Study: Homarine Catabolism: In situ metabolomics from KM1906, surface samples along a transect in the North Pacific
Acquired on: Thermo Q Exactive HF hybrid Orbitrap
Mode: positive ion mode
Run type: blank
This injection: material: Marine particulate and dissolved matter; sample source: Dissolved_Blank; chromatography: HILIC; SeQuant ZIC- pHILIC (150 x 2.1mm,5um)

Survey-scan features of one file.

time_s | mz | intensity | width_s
487 | 101.079 | 1.6e4 | 18
487 | 114.105 | 1.5e4 | 7
487 | 422.844 | 1.5e4 | 6
488 | 167.922 | 2.7e4 | 22
488 | 165.924 | 2.6e4 | 20
488 | 456.883 | 1.8e4 | 78
489 | 73.040 | 1.6e4 | 29
490 | 318.028 | 1.9e4 | 25
490 | 171.186 | 1.5e4 | 16
491 | 318.939 | 1.6e4 | 10
492 | 335.986 | 4.3e4 | 14
492 | 230.175 | 1.5e4 | 32
493 | 171.102 | 1.8e4 | 11
493 | 160.097 | 1.7e4 | 6
494 | 337.983 | 4.3e4 | 23
494 | 357.099 | 2.3e4 | 54
494 | 366.373 | 1.7e4 | 19
494 | 209.154 | 1.6e4 | 26
494 | 147.973 | 1.6e4 | 19
494 | 136.076 | 1.5e4 | 35
494 | 422.845 | 1.4e4 | 7
495 | 149.035 | 3.1e4 | 20
495 | 123.055 | 2.4e4 | 32
495 | 343.154 | 1.9e4 | 18
496 | 136.022 | 8.3e4 | 105
496 | 195.088 | 3.3e4 | 87
496 | 680.481 | 2.2e4 | 56
496 | 133.105 | 2.2e4 | 105
496 | 124.039 | 1.8e4 | 24
496 | 87.064 | 1.7e4 | 48
496 | 243.207 | 1.6e4 | 16
497 | 185.154 | 1.5e4 | 38
497 | 155.154 | 1.7e4 | 8
497 | 134.081 | 1.6e4 | 22
497 | 211.169 | 1.5e4 | 15
498 | 167.045 | 4.8e4 | 18
498 | 226.071 | 3.7e4 | 19
498 | 166.086 | 2.6e4 | 27
498 | 114.055 | 2.5e4 | 29
498 | 180.102 | 1.7e4 | 7
498 | 234.134 | 1.6e4 | 24
499 | 132.066 | 2.1e4 | 21
499 | 227.274 | 1.9e4 | 8
500 | 141.983 | 2.1e4 | 39
500 | 180.982 | 1.7e4 | 30
500 | 137.082 | 1.5e4 | 9
501 | 222.112 | 6.6e4 | 22
501 | 233.055 | 2.1e4 | 20
501 | 183.169 | 1.7e4 | 13
502 | 191.111 | 5.6e4 | 140
502 | 202.180 | 2.0e4 | 28
503 | 430.024 | 1.8e4 | 44
503 | 286.213 | 1.8e4 | 42
503 | 294.076 | 1.8e4 | 28
504 | 77.039 | 2.6e4 | 35
504 | 148.039 | 2.1e4 | 99
505 | 93.045 | 2.7e4 | 147
505 | 304.248 | 2.4e4 | 175
505 | 200.112 | 2.3e4 | 19
505 | 144.063 | 1.9e4 | 18
506 | 136.039 | 2.3e4 | 19
506 | 142.080 | 2.0e4 | 31
506 | 200.058 | 1.7e4 | 13
507 | 126.091 | 1.9e4 | 31
507 | 243.207 | 1.5e4 | 8
508 | 378.862 | 2.6e4 | 44
508 | 106.075 | 2.5e4 | 78
508 | 198.149 | 1.8e4 | 35
508 | 90.055 | 1.8e4 | 6
508 | 136.112 | 1.6e4 | 55
508 | 157.122 | 1.5e4 | 12
508 | 425.267 | 1.5e4 | 24
508 | 126.128 | 1.5e4 | 11
508 | 88.022 | 1.5e4 | 8
509 | 227.270 | 2.0e4 | 79
509 | 121.032 | 1.5e4 | 15
509 | 73.040 | 1.5e4 | 16
510 | 89.060 | 1.7e4 | 57
511 | 105.069 | 1.7e4 | 35
511 | 158.097 | 1.6e4 | 13
511 | 129.066 | 1.4e4 | 24
512 | 145.986 | 1.6e4 | 9
512 | 215.164 | 1.5e4 | 15
512 | 212.165 | 1.4e4 | 21
513 | 162.984 | 2.3e4 | 61
513 | 479.865 | 1.7e4 | 35
513 | 102.067 | 1.6e4 | 28
513 | 130.123 | 1.5e4 | 24
513 | 318.939 | 1.5e4 | 8
513 | 124.039 | 1.5e4 | 39
513 | 319.055 | 1.5e4 | 38
514 | 116.127 | 2.5e4 | 63
514 | 188.128 | 2.0e4 | 35
514 | 236.149 | 1.7e4 | 8
514 | 108.045 | 1.7e4 | 16
514 | 154.086 | 1.6e4 | 12
515 | 80.132 | 3.2e4 | 18
515 | 196.080 | 1.8e4 | 36
515 | 280.163 | 1.7e4 | 7
515 | 188.948 | 1.5e4 | 26
516 | 139.050 | 7.8e4 | 33
516 | 234.918 | 2.1e4 | 37
516 | 111.044 | 1.6e4 | 42
516 | 194.997 | 1.5e4 | 18
517 | 176.092 | 4.0e4 | 23
517 | 216.159 | 1.7e4 | 8
517 | 358.877 | 1.6e4 | 8
517 | 229.199 | 1.6e4 | 19
517 | 249.185 | 1.4e4 | 14
518 | 356.881 | 7.1e4 | 48
518 | 316.188 | 3.5e4 | 36
518 | 142.996 | 1.9e4 | 17
518 | 160.097 | 1.8e4 | 46
519 | 231.040 | 1.8e4 | 18
520 | 129.102 | 2.6e4 | 23
520 | 289.248 | 1.8e4 | 68
521 | 154.050 | 4.9e4 | 31
524 | 278.212 | 1.5e4 | 7
524 | 680.481 | 1.5e4 | 14
524 | 127.050 | 1.6e4 | 16
525 | 357.880 | 1.9e4 | 24
525 | 280.900 | 1.7e4 | 40
525 | 222.950 | 1.6e4 | 35
525 | 227.201 | 1.4e4 | 35
526 | 170.154 | 1.6e4 | 38
526 | 395.053 | 1.5e4 | 13
527 | 300.885 | 3.8e4 | 37
527 | 213.094 | 1.8e4 | 39
527 | 356.280 | 1.6e4 | 50
527 | 81.070 | 1.6e4 | 15
528 | 168.158 | 2.3e4 | 66
528 | 97.051 | 1.8e4 | 14
528 | 158.137 | 1.6e4 | 24
529 | 183.965 | 8.5e4 | 18
529 | 100.040 | 4.3e4 | 23
529 | 118.050 | 2.2e4 | 17
529 | 313.176 | 2.2e4 | 5
529 | 438.829 | 2.1e4 | 27
529 | 268.060 | 1.7e4 | 13
529 | 232.912 | 1.5e4 | 10
530 | 208.934 | 3.9e4 | 174
530 | 168.946 | 2.6e4 | 38
530 | 266.100 | 2.3e4 | 33
530 | 200.071 | 2.1e4 | 18
530 | 357.098 | 2.0e4 | 114
530 | 166.975 | 1.8e4 | 43
530 | 137.984 | 1.7e4 | 25
530 | 208.133 | 1.6e4 | 23
530 | 284.295 | 1.6e4 | 41
531 | 85.051 | 3.0e4 | 19
531 | 144.081 | 1.9e4 | 32
531 | 137.082 | 1.4e4 | 9
531 | 138.091 | 1.4e4 | 8
531 | 188.032 | 1.4e4 | 5
532 | 117.139 | 2.5e4 | 107
532 | 84.081 | 1.7e4 | 19
532 | 246.099 | 1.6e4 | 9
532 | 141.051 | 1.6e4 | 31
533 | 154.059 | 1.6e4 | 7
534 | 113.035 | 7.6e4 | 16
534 | 708.512 | 1.7e4 | 15
535 | 145.097 | 1.7e4 | 11
535 | 145.170 | 1.6e4 | 46
536 | 230.916 | 2.8e4 | 142
536 | 235.042 | 2.5e4 | 15
536 | 93.070 | 1.8e4 | 38
536 | 261.143 | 1.7e4 | 18
536 | 230.175 | 1.5e4 | 40
536 | 275.104 | 1.5e4 | 13
537 | 213.060 | 5.5e4 | 18
537 | 114.066 | 1.8e4 | 195
537 | 116.053 | 1.6e4 | 6
538 | 182.048 | 3.3e4 | 40
538 | 178.107 | 2.7e4 | 20
538 | 318.939 | 2.1e4 | 8
538 | 217.045 | 2.0e4 | 12
538 | 123.067 | 1.7e4 | 17
538 | 198.149 | 1.7e4 | 41
539 | 171.102 | 2.5e4 | 23
539 | 211.096 | 1.9e4 | 44
539 | 73.065 | 1.9e4 | 22
539 | 225.166 | 1.7e4 | 8
539 | 574.853 | 1.6e4 | 22
539 | 160.181 | 1.6e4 | 12
539 | 479.865 | 1.4e4 | 5
539 | 164.075 | 2.4e4 | 19
539 | 149.117 | 1.6e4 | 32
540 | 234.134 | 2.1e4 | 80
540 | 251.985 | 1.9e4 | 21
540 | 212.165 | 1.5e4 | 26
541 | 314.147 | 2.1e4 | 168
541 | 266.181 | 1.7e4 | 33
542 | 399.109 | 3.3e4 | 38
542 | 122.060 | 2.2e4 | 101
542 | 176.071 | 2.1e4 | 15
542 | 121.975 | 2.0e4 | 21
542 | 409.950 | 1.8e4 | 11
542 | 520.356 | 1.6e4 | 12
543 | 349.994 | 3.5e4 | 19
543 | 150.076 | 2.7e4 | 10
543 | 178.009 | 1.7e4 | 13
543 | 407.953 | 1.6e4 | 14
543 | 355.935 | 1.6e4 | 11
543 | 447.347 | 1.5e4 | 22
543 | 194.997 | 1.5e4 | 22
543 | 246.099 | 1.5e4 | 23
544 | 178.123 | 4.0e4 | 26
544 | 262.165 | 2.0e4 | 19
544 | 158.081 | 1.9e4 | 21
544 | 680.481 | 1.9e4 | 17
544 | 324.217 | 1.7e4 | 20
544 | 135.081 | 1.7e4 | 9
544 | 147.076 | 1.7e4 | 17
544 | 196.080 | 1.6e4 | 26
545 | 351.991 | 3.0e4 | 19
545 | 138.906 | 2.9e4 | 14
545 | 458.846 | 2.7e4 | 22
545 | 360.180 | 1.9e4 | 134
545 | 237.936 | 1.7e4 | 18
545 | 105.070 | 1.7e4 | 13
546 | 121.102 | 5.8e4 | 16
546 | 244.061 | 3.1e4 | 19
546 | 96.922 | 2.3e4 | 22
546 | 140.904 | 2.0e4 | 14
546 | 198.862 | 1.9e4 | 14
546 | 414.839 | 1.9e4 | 23
546 | 476.857 | 1.7e4 | 23
546 | 289.176 | 1.7e4 | 39
546 | 124.112 | 1.5e4 | 10
547 | 98.060 | 2.3e4 | 14
547 | 185.117 | 1.9e4 | 17
547 | 76.103 | 1.7e4 | 12
547 | 153.127 | 1.7e4 | 7
547 | 101.079 | 1.5e4 | 10
548 | 294.032 | 3.9e4 | 25
548 | 185.154 | 1.5e4 | 10
549 | 77.110 | 5.4e4 | 14
549 | 117.103 | 2.2e4 | 46
549 | 192.138 | 1.5e4 | 12
550 | 226.107 | 3.7e4 | 44
550 | 135.044 | 3.3e4 | 16
550 | 276.895 | 3.2e4 | 26
550 | 107.050 | 2.8e4 | 20
550 | 115.087 | 2.3e4 | 78
550 | 196.865 | 1.8e4 | 13
550 | 318.028 | 1.7e4 | 13
550 | 112.040 | 1.6e4 | 17
551 | 204.098 | 1.9e4 | 11
552 | 274.932 | 1.8e4 | 18
552 | 141.983 | 1.7e4 | 16
552 | 198.128 | 1.5e4 | 20
553 | 194.045 | 2.0e4 | 17
553 | 343.154 | 1.8e4 | 51
553 | 416.374 | 1.7e4 | 47
553 | 371.327 | 1.6e4 | 10
554 | 336.862 | 2.3e4 | 28
554 | 342.107 | 1.7e4 | 38
554 | 164.971 | 1.7e4 | 14
554 | 278.893 | 1.6e4 | 19
556 | 194.997 | 1.8e4 | 11
556 | 137.082 | 1.6e4 | 14
556 | 121.029 | 1.5e4 | 17
558 | 143.082 | 8.6e4 | 21
559 | 332.185 | 1.8e4 | 20
560 | 421.172 | 2.1e4 | 16
560 | 124.100 | 1.8e4 | 20
561 | 227.040 | 2.0e4 | 12
561 | 130.123 | 1.8e4 | 86
561 | 127.112 | 1.6e4 | 29
562 | 213.094 | 1.9e4 | 23
562 | 340.348 | 1.9e4 | 37
562 | 106.053 | 1.8e4 | 10
562 | 227.272 | 1.6e4 | 7
562 | 183.102 | 1.6e4 | 16
562 | 115.050 | 1.5e4 | 14
563 | 416.216 | 1.5e4 | 14
564 | 392.960 | 1.9e4 | 43
566 | 222.950 | 1.7e4 | 15
567 | 120.056 | 4.3e4 | 19
567 | 140.143 | 2.8e4 | 10
567 | 144.081 | 2.7e4 | 23
567 | 68.050 | 2.3e4 | 33
567 | 136.062 | 2.2e4 | 29
567 | 106.066 | 1.9e4 | 7
567 | 275.104 | 1.8e4 | 8
567 | 175.054 | 1.8e4 | 8
567 | 136.076 | 1.8e4 | 49
567 | 105.070 | 1.7e4 | 29
567 | 366.373 | 1.5e4 | 9
568 | 96.056 | 5.3e4 | 18
568 | 85.051 | 4.4e4 | 9
568 | 77.039 | 2.7e4 | 72
568 | 73.040 | 2.2e4 | 29
568 | 70.041 | 1.8e4 | 18
569 | 84.081 | 1.9e4 | 23
569 | 123.055 | 3.3e4 | 14
569 | 107.061 | 2.7e4 | 22
569 | 159.022 | 2.7e4 | 10
569 | 113.046 | 2.1e4 | 22
569 | 145.097 | 1.9e4 | 54
569 | 180.982 | 1.5e4 | 36
569 | 135.067 | 1.5e4 | 6
569 | 456.883 | 1.5e4 | 6
570 | 69.045 | 3.6e4 | 21
570 | 122.060 | 2.0e4 | 65
571 | 148.034 | 3.8e4 | 135
572 | 209.013 | 2.0e4 | 19
572 | 243.207 | 1.9e4 | 77
572 | 113.060 | 1.9e4 | 172
572 | 232.114 | 1.5e4 | 18
573 | 256.059 | 2.5e4 | 39
573 | 680.481 | 1.9e4 | 15
573 | 129.102 | 1.7e4 | 17
573 | 251.223 | 1.5e4 | 38
574 | 89.035 | 6.4e4 | 18
574 | 134.081 | 2.4e4 | 17
574 | 210.930 | 1.9e4 | 73
574 | 473.897 | 1.9e4 | 107
574 | 73.065 | 1.8e4 | 47
575 | 244.118 | 4.2e4 | 124
575 | 156.991 | 2.6e4 | 95
575 | 71.050 | 2.1e4 | 292
575 | 294.877 | 1.6e4 | 11
575 | 158.081 | 1.5e4 | 14
575 | 381.298 | 1.5e4 | 14
576 | 126.053 | 2.6e4 | 92
576 | 430.024 | 1.9e4 | 42
576 | 128.071 | 1.8e4 | 9
576 | 140.037 | 1.7e4 | 7
576 | 116.053 | 1.7e4 | 34
576 | 174.113 | 1.6e4 | 90
576 | 266.181 | 1.5e4 | 6
577 | 110.060 | 2.3e4 | 42
577 | 398.913 | 1.7e4 | 7
577 | 151.112 | 1.7e4 | 40
577 | 167.045 | 1.5e4 | 14
578 | 212.033 | 3.2e4 | 61
578 | 89.060 | 1.8e4 | 58
578 | 208.181 | 1.7e4 | 9
578 | 246.099 | 1.6e4 | 7
579 | 235.081 | 6.5e4 | 183
579 | 162.053 | 3.8e4 | 14
579 | 179.064 | 1.7e4 | 30
580 | 184.035 | 7.2e4 | 15
580 | 206.017 | 2.7e4 | 11
580 | 477.869 | 1.8e4 | 30
580 | 343.154 | 1.5e4 | 8
580 | 154.086 | 1.5e4 | 63
581 | 164.092 | 1.5e4 | 13
581 | 416.374 | 1.5e4 | 7
582 | 191.054 | 4.4e4 | 17
582 | 242.223 | 1.7e4 | 19
582 | 188.128 | 1.7e4 | 82
582 | 244.060 | 1.6e4 | 21
582 | 111.044 | 1.5e4 | 16
582 | 188.948 | 1.5e4 | 13
583 | 133.105 | 1.4e4 | 15
583 | 99.067 | 1.4e4 | 8
583 | 109.076 | 1.8e4 | 34
584 | 284.295 | 1.6e4 | 32
585 | 145.057 | 2.6e4 | 15
585 | 167.039 | 2.5e4 | 15
585 | 92.071 | 1.5e4 | 33
586 | 106.053 | 1.7e4 | 17
587 | 187.144 | 3.3e4 | 19
587 | 96.033 | 2.0e4 | 87
587 | 162.112 | 1.9e4 | 14
587 | 127.112 | 1.6e4 | 17
587 | 384.358 | 1.6e4 | 18
588 | 148.039 | 1.7e4 | 22
589 | 135.047 | 2.9e4 | 19
589 | 162.984 | 2.2e4 | 190
589 | 266.100 | 2.1e4 | 96
590 | 212.056 | 3.9e4 | 18
590 | 84.058 | 2.7e4 | 67
590 | 166.975 | 1.9e4 | 67
591 | 128.057 | 2.1e4 | 19
591 | 156.150 | 1.5e4 | 10
592 | 140.082 | 2.0e4 | 94
592 | 227.200 | 1.5e4 | 46
592 | 180.102 | 1.4e4 | 47
593 | 182.045 | 2.8e4 | 13
593 | 170.154 | 1.8e4 | 66
593 | 226.035 | 1.7e4 | 20
593 | 261.143 | 1.6e4 | 61
594 | 196.060 | 1.9e4 | 14
594 | 332.185 | 1.8e4 | 25
594 | 213.094 | 1.7e4 | 33
595 | 487.080 | 2.2e4 | 12
595 | 188.027 | 2.0e4 | 80
595 | 436.342 | 1.9e4 | 7
595 | 420.332 | 1.9e4 | 32
595 | 210.930 | 1.6e4 | 32
595 | 322.867 | 1.4e4 | 5
596 | 250.051 | 6.1e4 | 234
596 | 128.107 | 2.0e4 | 96
596 | 109.065 | 1.7e4 | 30
596 | 198.128 | 1.6e4 | 49
596 | 417.847 | 1.5e4 | 29
597 | 291.965 | 1.6e4 | 7
